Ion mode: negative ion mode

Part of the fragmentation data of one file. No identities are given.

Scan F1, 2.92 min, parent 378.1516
tall, above 30% of base peak: 61.9885
short, below 10%: 202.0788

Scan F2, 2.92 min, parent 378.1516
tall, above 30% of base peak: 61.9884
short, below 10%: 202.0788

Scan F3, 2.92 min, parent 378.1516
tall, above 30% of base peak: 61.9884
medium, 10-30%: 202.0788

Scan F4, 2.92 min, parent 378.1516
tall, above 30% of base peak: 61.9884
medium, 10-30%: 202.0788

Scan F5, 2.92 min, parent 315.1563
tall, above 30% of base peak: 315.1553

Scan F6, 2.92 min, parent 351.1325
tall, above 30% of base peak: 350.9608

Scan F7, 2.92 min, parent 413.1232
tall, above 30% of base peak: 413.1233

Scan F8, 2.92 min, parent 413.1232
tall, above 30% of base peak: 96.9602
medium, 10-30%: 202.0788

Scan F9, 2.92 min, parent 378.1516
tall, above 30% of base peak: 61.9885
short, below 10%: 202.0788

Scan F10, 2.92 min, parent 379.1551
tall, above 30% of base peak: 61.9884
short, below 10%: 202.0788

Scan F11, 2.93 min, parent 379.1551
tall, above 30% of base peak: 315.1563
medium, 10-30%: 316.1597 / 351.1325
short, below 10%: 131.0714 / 181.0717 / 202.0788 / 283.1299 / 317.1617 / 352.1360 / 353.1293 / 361.1613 / 379.1551

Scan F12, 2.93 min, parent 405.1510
tall, above 30% of base peak: 405.1509

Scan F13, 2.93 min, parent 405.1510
tall, above 30% of base peak: 88.9881
medium, 10-30%: 89.0245 / 202.0788

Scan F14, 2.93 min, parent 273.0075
tall, above 30% of base peak: 273.0074

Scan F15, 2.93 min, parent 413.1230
tall, above 30% of base peak: 96.9602
medium, 10-30%: 202.0788

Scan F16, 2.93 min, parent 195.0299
tall, above 30% of base peak: 195.0299
short, below 10%: 193.0351

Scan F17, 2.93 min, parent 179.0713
tall, above 30% of base peak: 179.0713

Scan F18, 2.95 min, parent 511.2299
tall, above 30% of base peak: 511.2298

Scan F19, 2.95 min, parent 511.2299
tall, above 30% of base peak: 195.0662
medium, 10-30%: 79.0189 / 151.0764 / 202.0788

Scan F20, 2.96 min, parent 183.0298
tall, above 30% of base peak: 183.0299

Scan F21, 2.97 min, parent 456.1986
tall, above 30% of base peak: 456.1987

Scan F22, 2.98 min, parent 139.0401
tall, above 30% of base peak: 139.0401

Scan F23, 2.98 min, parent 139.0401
tall, above 30% of base peak: 95.0503 / 139.0406
medium, 10-30%: 79.0189

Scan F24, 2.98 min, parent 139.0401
tall, above 30% of base peak: 95.0502 / 139.0404

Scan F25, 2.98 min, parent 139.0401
tall, above 30% of base peak: 95.0503 / 139.0406

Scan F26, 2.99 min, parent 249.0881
tall, above 30% of base peak: 190.0510

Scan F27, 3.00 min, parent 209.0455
tall, above 30% of base peak: 209.0455
medium, 10-30%: 207.0509

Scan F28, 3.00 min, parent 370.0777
tall, above 30% of base peak: 370.0777

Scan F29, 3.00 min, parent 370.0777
tall, above 30% of base peak: 307.0821
medium, 10-30%: 61.9883
short, below 10%: 165.0555 / 202.0788 / 370.0771

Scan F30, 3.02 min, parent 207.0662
tall, above 30% of base peak: 207.0662

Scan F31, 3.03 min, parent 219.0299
tall, above 30% of base peak: 219.0299

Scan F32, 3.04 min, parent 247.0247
tall, above 30% of base peak: 175.0402 / 203.0351 / 247.0255

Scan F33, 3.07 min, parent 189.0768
tall, above 30% of base peak: 79.9573

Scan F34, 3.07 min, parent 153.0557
tall, above 30% of base peak: 109.0659
medium, 10-30%: 153.0556

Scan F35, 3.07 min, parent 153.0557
tall, above 30% of base peak: 109.0660 / 153.0558

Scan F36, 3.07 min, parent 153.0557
tall, above 30% of base peak: 109.0661 / 153.0559

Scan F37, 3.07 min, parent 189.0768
tall, above 30% of base peak: 129.0558 / 189.0766

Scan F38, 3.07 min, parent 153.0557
tall, above 30% of base peak: 109.0660 / 153.0559

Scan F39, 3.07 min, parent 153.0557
tall, above 30% of base peak: 109.0661 / 153.0559

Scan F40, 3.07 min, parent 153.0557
tall, above 30% of base peak: 109.0660 / 153.0558

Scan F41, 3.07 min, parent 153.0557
tall, above 30% of base peak: 109.0660
medium, 10-30%: 153.0557

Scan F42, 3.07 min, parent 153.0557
tall, above 30% of base peak: 109.0660 / 153.0558

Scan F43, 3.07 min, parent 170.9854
tall, above 30% of base peak: 126.9957 / 170.9855

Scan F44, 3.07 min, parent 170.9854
tall, above 30% of base peak: 126.9957 / 170.9854

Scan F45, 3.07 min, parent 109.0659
tall, above 30% of base peak: 109.0659

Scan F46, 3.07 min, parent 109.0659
tall, above 30% of base peak: 109.0660
short, below 10%: 107.0502

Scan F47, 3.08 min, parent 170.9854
tall, above 30% of base peak: 126.9959 / 170.9857

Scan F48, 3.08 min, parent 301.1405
tall, above 30% of base peak: 301.1406

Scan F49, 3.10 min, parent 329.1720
tall, above 30% of base peak: 329.1720

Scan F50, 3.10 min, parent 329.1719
tall, above 30% of base peak: 99.0452 / 111.0453 / 129.0557 / 167.0826 / 185.0932 / 202.0788 / 297.1454 / 329.1718
medium, 10-30%: 223.1450 / 249.0228

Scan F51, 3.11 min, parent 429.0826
tall, above 30% of base peak: 429.0825

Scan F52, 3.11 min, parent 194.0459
tall, above 30% of base peak: 194.0459
short, below 10%: 193.0506

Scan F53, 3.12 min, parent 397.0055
tall, above 30% of base peak: 171.9835 / 251.0018 / 397.0053

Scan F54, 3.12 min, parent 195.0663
tall, above 30% of base peak: 195.0663

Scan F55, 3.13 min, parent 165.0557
tall, above 30% of base peak: 165.0557
medium, 10-30%: 163.0612

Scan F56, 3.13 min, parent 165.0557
tall, above 30% of base peak: 147.0453 / 165.0557

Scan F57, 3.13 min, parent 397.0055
tall, above 30% of base peak: 165.0557 / 397.0055
medium, 10-30%: 163.0612

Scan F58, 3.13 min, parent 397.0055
tall, above 30% of base peak: 171.9837 / 248.0150 / 251.0022 / 397.0060

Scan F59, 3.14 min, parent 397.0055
tall, above 30% of base peak: 397.0059
medium, 10-30%: 248.0150 / 251.0022
short, below 10%: 202.0788

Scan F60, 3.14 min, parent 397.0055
tall, above 30% of base peak: 397.0058
medium, 10-30%: 248.0148 / 251.0020
